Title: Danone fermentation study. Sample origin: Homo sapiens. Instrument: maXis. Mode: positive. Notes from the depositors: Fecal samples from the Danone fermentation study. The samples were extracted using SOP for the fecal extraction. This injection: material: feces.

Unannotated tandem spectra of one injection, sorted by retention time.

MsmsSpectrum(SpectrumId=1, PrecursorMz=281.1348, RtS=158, ions=[(105.0299,74),(132.9580,74),(141.0005,82),(157.0665,85),(160.9409,85),(175.9820,68),(179.1399,77),(185.1348,93),(221.0178,96),(242.1382,74),(251.1227,161),(252.1216,68),(258.9131,77),(281.1380,999)])

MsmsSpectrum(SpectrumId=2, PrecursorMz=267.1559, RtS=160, ions=[(84.0801,67),(143.1077,101),(161.0580,62),(169.0923,69),(181.0502,88),(191.0415,65),(197.0154,77),(219.0091,69),(228.0671,77),(231.0765,71),(236.0197,73),(236.0732,90),(259.1101,69),(267.1552,999)])

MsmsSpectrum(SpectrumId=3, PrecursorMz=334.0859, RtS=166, ions=[(105.0312,97),(106.0420,35),(121.0660,40),(137.0570,31),(148.8138,32),(149.0596,999),(150.0626,166)])

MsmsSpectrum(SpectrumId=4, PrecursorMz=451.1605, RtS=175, ions=[(107.0841,68),(137.0587,101),(151.0421,61),(199.0371,68),(251.0968,79),(275.7084,74),(300.1370,66),(307.1463,74),(311.0246,77),(370.1416,105),(379.0496,77),(392.1408,63),(449.1044,83),(451.1609,999)])

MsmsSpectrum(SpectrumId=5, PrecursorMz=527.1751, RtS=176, ions=[(140.0492,40),(153.0571,45),(154.0672,33),(181.0495,999),(182.0550,121),(185.0806,232),(199.0600,62),(325.0971,49),(343.1000,149)])

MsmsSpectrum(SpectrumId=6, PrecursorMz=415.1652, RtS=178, ions=[(143.0676,117),(162.0681,98),(163.0215,105),(206.0768,98),(227.0589,286),(245.0694,292),(255.1462,105),(263.0814,910),(273.1330,101),(315.0757,98),(333.0848,101),(374.1173,101),(413.1605,101),(415.1655,999)])

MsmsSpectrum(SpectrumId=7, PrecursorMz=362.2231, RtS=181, ions=[(80.0541,82),(87.0426,88),(89.0594,806),(102.0679,326),(124.0804,97),(133.0855,999),(142.0959,79),(146.0954,131),(155.1003,305),(163.0761,545),(168.1048,97),(177.1125,539),(199.1247,88),(221.1408,72)])

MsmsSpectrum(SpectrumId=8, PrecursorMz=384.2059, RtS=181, ions=[(87.0423,88),(131.0726,58),(133.0859,140),(184.1033,120),(185.1077,56),(213.1408,119),(225.0923,61),(258.1378,810),(259.1437,134),(352.2183,70),(367.0805,58),(381.7009,82),(382.2157,379),(384.2052,999)])

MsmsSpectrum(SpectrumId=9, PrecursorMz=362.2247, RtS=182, ions=[(80.0566,144),(89.0592,325),(102.0678,133),(105.0331,269),(131.0493,114),(133.0868,255),(163.0756,999),(164.0828,214),(177.1139,266),(221.1428,119),(257.0820,128),(268.0959,158),(279.1014,89),(287.1080,89)])

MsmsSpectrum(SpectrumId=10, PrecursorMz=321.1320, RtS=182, ions=[(107.0595,38),(151.0953,47),(221.1508,32),(257.1293,67),(259.1246,41),(270.9413,41),(280.0525,32),(282.0175,33),(283.2007,46),(303.1334,100),(304.1183,225),(305.9266,34),(319.1443,34),(321.1308,999)])

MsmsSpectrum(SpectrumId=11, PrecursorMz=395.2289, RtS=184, ions=[(80.0557,131),(89.0595,999),(124.0798,210),(133.0868,946),(144.0782,423),(155.1012,174),(166.0909,415),(177.1110,509),(188.1055,165),(199.1289,110),(210.1154,161),(221.1392,196),(232.1311,135),(337.0995,121)])

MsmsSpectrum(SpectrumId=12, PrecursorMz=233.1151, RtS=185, ions=[(86.0968,75),(105.0341,206),(124.0768,83),(131.0809,88),(150.0594,48),(160.0789,56),(164.0786,62),(179.0051,62),(210.9368,75),(211.1456,102),(214.9545,67),(215.0278,121),(215.0588,59),(233.1161,999)])

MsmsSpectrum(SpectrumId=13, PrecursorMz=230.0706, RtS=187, ions=[(105.0338,560),(106.0365,42),(149.0594,168),(150.0627,146),(160.9901,45),(163.0283,65),(179.0012,119),(181.0378,64),(197.0130,176),(207.0542,59),(212.1011,30),(215.0232,288),(225.0630,52),(230.0712,999)])

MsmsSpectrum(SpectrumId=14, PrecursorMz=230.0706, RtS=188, ions=[(105.0335,460),(106.0369,86),(149.0603,184),(150.0636,136),(160.9907,50),(163.0283,62),(179.0028,98),(181.0387,48),(197.0131,192),(207.0544,54),(215.0236,250),(216.0254,24),(225.0648,66),(230.0708,999)])

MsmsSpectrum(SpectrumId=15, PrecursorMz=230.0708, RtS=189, ions=[(105.0338,595),(106.0367,58),(145.0193,42),(149.0592,165),(150.0627,122),(160.9909,64),(163.0288,86),(179.0024,88),(181.0385,82),(197.0135,165),(207.0535,58),(215.0233,276),(225.0633,113),(230.0708,999)])

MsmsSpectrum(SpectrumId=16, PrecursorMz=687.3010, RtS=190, ions=[(149.0598,533),(211.0955,437),(212.1011,74),(223.0764,141),(230.0710,77),(237.0930,143),(261.1281,58),(279.1381,689),(280.1414,93),(297.1489,999),(298.1498,155),(315.1595,371),(316.1620,73),(477.2201,59)])

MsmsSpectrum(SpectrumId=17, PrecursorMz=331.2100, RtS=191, ions=[(105.0368,51),(139.1102,30),(149.0595,833),(150.0648,90),(230.0742,44),(246.0909,27),(255.1189,61),(316.0186,28),(329.2005,111),(331.2101,999)])

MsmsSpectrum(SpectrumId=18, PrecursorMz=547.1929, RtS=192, ions=[(233.0802,188),(234.0833,35),(337.1045,999),(338.1077,230)])

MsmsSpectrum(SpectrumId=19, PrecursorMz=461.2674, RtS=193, ions=[(89.0586,344),(133.0860,416),(134.0883,54),(144.0775,180),(166.0893,152),(177.1124,217),(188.1030,121),(199.1298,70),(221.1402,86),(233.0804,193),(251.1615,999),(252.1642,125),(254.1436,69),(461.2666,72)])

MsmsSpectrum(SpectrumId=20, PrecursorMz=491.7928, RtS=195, ions=[(87.0425,138),(89.0584,493),(133.0867,999),(144.0772,192),(166.0904,154),(177.1134,288),(188.1055,318),(232.1307,252),(472.7924,128),(480.7957,168),(481.3050,190),(483.2821,426),(483.7823,414),(484.3016,134)])

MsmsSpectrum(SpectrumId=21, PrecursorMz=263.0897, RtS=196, ions=[(135.1187,65),(173.1271,57),(179.0000,61),(184.0959,65),(190.0707,80),(216.0535,108),(218.0577,65),(224.0706,76),(228.0639,65),(231.0638,432),(232.0660,108),(236.2330,72),(243.1468,76),(263.0917,999)])

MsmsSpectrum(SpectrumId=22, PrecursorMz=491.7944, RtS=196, ions=[(89.0615,999),(133.0855,924),(144.0741,687),(166.0875,655),(221.1406,580),(232.1263,731),(233.0776,687),(251.1750,494),(254.1474,999),(267.0624,623),(285.0633,644),(295.1417,473),(361.1873,462),(483.2788,945)])

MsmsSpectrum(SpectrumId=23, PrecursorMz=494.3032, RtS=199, ions=[(80.0551,135),(89.0594,438),(102.0693,162),(133.0870,999),(155.1003,328),(177.1108,716),(178.1185,135),(199.1257,215),(215.0224,138),(221.1367,242),(233.0771,253),(285.1328,143),(460.1548,138),(474.3505,319)])

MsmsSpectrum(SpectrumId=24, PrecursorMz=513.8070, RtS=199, ions=[(89.0590,409),(133.0855,302),(135.1171,105),(144.0773,110),(177.1118,313),(188.1030,187),(197.0148,140),(209.1538,190),(210.1146,110),(211.1703,999),(396.3306,119),(502.8098,114),(505.2990,222),(505.7975,130)])

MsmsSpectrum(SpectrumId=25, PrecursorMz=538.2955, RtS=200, ions=[(89.0578,78),(133.0856,114),(166.0934,48),(177.1090,27),(188.1037,45),(221.1343,30),(254.1452,68),(276.1575,32),(527.3126,130),(527.8025,55),(535.2902,90),(535.8204,118),(536.3137,94),(538.2986,999)])

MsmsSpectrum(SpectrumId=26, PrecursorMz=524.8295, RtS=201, ions=[(80.0536,97),(89.0597,999),(133.0847,676),(155.1016,113),(166.0894,162),(177.1109,861),(181.0510,219),(188.1039,390),(221.1407,182),(232.1246,160),(243.1534,225),(316.0536,98),(516.3111,111),(523.2870,173)])

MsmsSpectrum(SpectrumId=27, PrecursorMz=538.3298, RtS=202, ions=[(87.0445,259),(89.0589,732),(90.0653,104),(102.0698,203),(124.0789,123),(133.0871,999),(155.1005,388),(177.1122,785),(178.1149,136),(199.1231,241),(221.1376,170),(233.0774,267),(243.1540,188),(325.1282,105)])

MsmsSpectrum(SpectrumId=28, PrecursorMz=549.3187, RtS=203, ions=[(89.0598,131),(133.0847,167),(146.0963,45),(177.1116,105),(188.1060,55),(210.1172,83),(221.1358,54),(232.1297,62),(233.0767,141),(243.1532,41),(337.0518,38),(337.1049,999),(338.1097,168),(339.1118,43)])

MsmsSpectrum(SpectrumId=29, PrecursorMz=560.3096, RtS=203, ions=[(89.0582,81),(90.0635,34),(133.0875,58),(144.0740,98),(177.1136,71),(188.1044,63),(210.1164,57),(232.1298,88),(549.3250,131),(549.8193,104),(550.3245,56),(557.2990,140),(557.8360,134),(560.3109,999)])

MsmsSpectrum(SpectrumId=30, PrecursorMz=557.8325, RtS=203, ions=[(89.0583,666),(133.0883,534),(166.0903,317),(177.1102,455),(188.1010,423),(210.1161,322),(254.1403,301),(351.1688,254),(546.8433,280),(547.3357,264),(549.3161,624),(549.8126,645),(555.1999,264),(557.8369,999)])

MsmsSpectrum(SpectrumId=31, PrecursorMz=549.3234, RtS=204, ions=[(89.0594,72),(133.0858,46),(144.0752,37),(233.0787,145),(337.1051,999),(338.1063,239),(339.1101,40),(365.1365,32)])

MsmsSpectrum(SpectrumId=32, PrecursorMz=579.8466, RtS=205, ions=[(89.0571,999),(133.0843,867),(166.0997,214),(177.1134,233),(199.1266,233),(209.0823,233),(265.0948,228),(337.1023,652),(558.4072,324),(568.8582,442),(571.3316,684),(571.8242,242),(573.3381,265),(579.8443,748)])

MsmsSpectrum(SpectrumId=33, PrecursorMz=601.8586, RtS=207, ions=[(89.0606,392),(133.0847,373),(144.0771,199),(177.1136,312),(221.1355,117),(289.1060,620),(290.1113,200),(337.1045,166),(591.3714,174),(593.3428,310),(593.8445,267),(599.3776,194),(599.8774,146),(601.8605,999)])

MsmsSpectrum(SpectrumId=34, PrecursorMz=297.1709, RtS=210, ions=[(83.0844,245),(107.0466,134),(124.0776,714),(125.0834,999),(126.0930,252),(164.0718,217),(194.0861,141),(197.0597,158),(211.0694,198),(211.1218,261),(225.1414,464),(269.1269,158),(281.1525,144),(285.1621,417)])

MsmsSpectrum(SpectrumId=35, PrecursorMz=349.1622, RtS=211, ions=[(121.0208,53),(149.0596,100),(158.0849,53),(186.1114,63),(197.0142,58),(213.0718,58),(226.1358,61),(234.2041,54),(257.1129,51),(281.1171,76),(303.0538,70),(303.1346,85),(309.1167,51),(349.1626,999)])

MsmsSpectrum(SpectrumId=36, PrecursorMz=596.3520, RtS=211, ions=[(211.1235,55),(225.1385,61),(285.1597,127),(343.1646,558),(344.1714,922),(345.1758,585),(346.1789,81),(468.2493,86),(469.2553,116),(470.2664,230),(471.2700,53),(593.3310,999),(594.3350,360),(596.3479,125)])

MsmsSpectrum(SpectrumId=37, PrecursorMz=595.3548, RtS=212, ions=[(165.0753,38),(211.1212,37),(225.1366,43),(283.1457,34),(285.1602,62),(343.1661,692),(344.1700,999),(345.1780,218),(346.1800,32),(468.2485,90),(469.2515,42),(470.2664,105),(592.3220,584),(593.3326,556)])

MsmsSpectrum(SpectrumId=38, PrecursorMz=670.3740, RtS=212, ions=[(89.0603,60),(133.0875,128),(163.0768,47),(177.1153,57),(276.1512,102),(286.0786,68),(337.1093,75),(659.3845,68),(659.8909,85),(660.3847,49),(667.3835,55),(667.9008,221),(668.3995,143),(670.3775,999)])

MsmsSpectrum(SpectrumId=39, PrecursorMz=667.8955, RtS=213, ions=[(89.0623,471),(133.0852,505),(149.0587,238),(155.0904,267),(166.0905,233),(177.1100,494),(211.0764,227),(221.1302,227),(285.0614,267),(351.2097,244),(384.7570,290),(659.3797,290),(660.4040,250),(667.8940,999)])

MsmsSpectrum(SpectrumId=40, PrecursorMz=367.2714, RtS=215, ions=[(117.0913,187),(125.1030,38),(127.0753,39),(149.0572,72),(175.1340,80),(187.1077,47),(196.9516,52),(224.7386,32),(233.1788,43),(237.1029,32),(247.0654,35),(365.1360,999),(365.1911,105),(367.2705,110)])

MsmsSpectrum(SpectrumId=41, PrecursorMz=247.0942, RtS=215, ions=[(123.1139,81),(132.9707,75),(150.9662,72),(167.0750,52),(174.0724,133),(183.0354,68),(187.1259,62),(195.1185,62),(201.1386,81),(205.1167,88),(213.1072,85),(215.0234,101),(226.0900,85),(247.0936,999)])

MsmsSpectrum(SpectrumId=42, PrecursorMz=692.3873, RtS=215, ions=[(89.0573,233),(177.1142,211),(181.0560,177),(233.0816,202),(243.1400,215),(245.0556,164),(319.1891,159),(355.2062,224),(365.9171,159),(554.0485,164),(689.8827,383),(689.9245,185),(690.4131,400),(692.3878,999)])

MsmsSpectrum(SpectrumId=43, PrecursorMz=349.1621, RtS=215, ions=[(89.0629,27),(110.0503,28),(118.0873,28),(135.0782,37),(184.0798,27),(215.0121,28),(228.9837,29),(259.1747,28),(269.0150,29),(326.0909,30),(345.1504,31),(347.1120,78),(347.1822,61),(349.1619,999)])

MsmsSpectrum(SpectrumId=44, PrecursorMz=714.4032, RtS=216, ions=[(133.0853,92),(183.0708,83),(225.1295,90),(334.8420,87),(439.6750,85),(490.5944,87),(579.6846,85),(609.2451,106),(703.9171,127),(704.3747,99),(704.4213,101),(711.9333,306),(712.4263,205),(714.4048,999)])

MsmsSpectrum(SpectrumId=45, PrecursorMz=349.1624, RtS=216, ions=[(164.0815,12),(171.1160,13),(180.0938,11),(206.0238,12),(209.0851,13),(247.0843,25),(263.0891,12),(269.0380,10),(272.1013,12),(315.1173,10),(316.1979,11),(336.9510,10),(347.1080,31),(349.1619,999)])

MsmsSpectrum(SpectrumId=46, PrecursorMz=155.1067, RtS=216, ions=[(79.0514,76),(85.0262,79),(85.9449,86),(91.0600,108),(93.0701,82),(95.0847,162),(96.0487,82),(97.0642,82),(109.0996,149),(113.0627,95),(113.9627,79),(137.0909,79),(141.0286,95),(155.1046,999)])

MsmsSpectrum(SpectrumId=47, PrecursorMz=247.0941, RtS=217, ions=[(99.0768,52),(115.0049,59),(119.0479,55),(143.9881,43),(169.1248,132),(172.0365,48),(178.9990,80),(184.0670,50),(187.1037,59),(211.1346,50),(211.1648,64),(214.0867,46),(215.0196,64),(247.0925,999)])

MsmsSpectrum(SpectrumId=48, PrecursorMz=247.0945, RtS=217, ions=[(105.0339,71),(133.0421,78),(133.1039,49),(139.0772,71),(169.1199,56),(178.9881,54),(191.0423,69),(204.0986,44),(205.1291,47),(230.9800,47),(231.1658,47),(234.1042,73),(238.9264,64),(247.0937,999)])

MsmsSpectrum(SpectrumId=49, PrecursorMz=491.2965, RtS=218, ions=[(80.0534,391),(89.0587,999),(90.0645,259),(124.0817,183),(133.0858,964),(155.0967,418),(168.0996,190),(177.1099,563),(181.0576,173),(199.1257,207),(221.1121,152),(265.1756,152),(325.0650,145),(459.3099,149)])

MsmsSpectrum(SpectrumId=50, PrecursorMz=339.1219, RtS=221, ions=[(337.1034,999),(339.1169,100)])

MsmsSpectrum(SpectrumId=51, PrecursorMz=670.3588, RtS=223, ions=[(151.0346,111),(165.0947,100),(218.0962,94),(241.1384,103),(261.1255,108),(335.1265,103),(337.1037,157),(365.1433,108),(401.0974,140),(420.0468,94),(422.2072,999),(423.2113,285),(546.2742,103),(670.3560,893)])

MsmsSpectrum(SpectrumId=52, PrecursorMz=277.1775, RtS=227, ions=[(105.0723,74),(145.1000,87),(151.1320,84),(152.1462,74),(152.9508,94),(153.0862,77),(167.0270,84),(176.1544,90),(192.0940,137),(199.1461,90),(215.0314,131),(233.1496,137),(243.0615,70),(277.1804,999)])

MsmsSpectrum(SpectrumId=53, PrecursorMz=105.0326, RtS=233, ions=[(77.0383,184),(95.0489,173),(105.0337,999)])

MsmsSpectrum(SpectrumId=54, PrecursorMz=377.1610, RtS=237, ions=[(160.9911,34),(179.0020,40),(197.0136,125),(197.0855,34),(209.0666,36),(215.0251,112),(258.1021,999),(295.0869,55),(313.0953,39)])

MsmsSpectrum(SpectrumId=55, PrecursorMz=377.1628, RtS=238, ions=[(105.0336,31),(160.9911,36),(179.0020,49),(197.0124,87),(197.0839,36),(206.0882,32),(215.0231,102),(258.1018,999),(259.1033,50),(295.0847,61),(313.0941,35)])

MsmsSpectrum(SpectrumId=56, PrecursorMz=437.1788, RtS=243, ions=[(123.0764,60),(166.1005,56),(169.0694,49),(193.1233,48),(197.1088,46),(205.1649,57),(257.1234,100),(275.1043,56),(314.1966,120),(315.2005,50),(377.1543,65),(381.2543,49),(435.2759,105),(437.1817,999)])

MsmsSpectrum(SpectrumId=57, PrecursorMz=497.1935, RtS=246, ions=[(117.0691,36),(259.0925,128),(260.0978,36),(261.1092,999),(262.1127,78),(317.1367,44),(377.1589,37),(437.1778,64),(497.1999,513)])

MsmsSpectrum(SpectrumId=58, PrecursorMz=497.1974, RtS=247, ions=[(117.0708,53),(131.0854,51),(175.1087,49),(235.1434,38),(257.1144,46),(259.0483,38),(259.0941,765),(260.0946,128),(261.1110,999),(262.1098,126),(377.1339,36),(377.1636,56),(437.1814,255),(497.1963,577)])

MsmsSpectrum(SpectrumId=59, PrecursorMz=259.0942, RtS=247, ions=[(197.0111,5),(259.0943,999)])

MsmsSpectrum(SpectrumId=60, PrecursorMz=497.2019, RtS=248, ions=[(259.0934,999),(260.0988,155),(261.1106,346),(262.1100,34),(377.1557,31),(497.1987,121)])
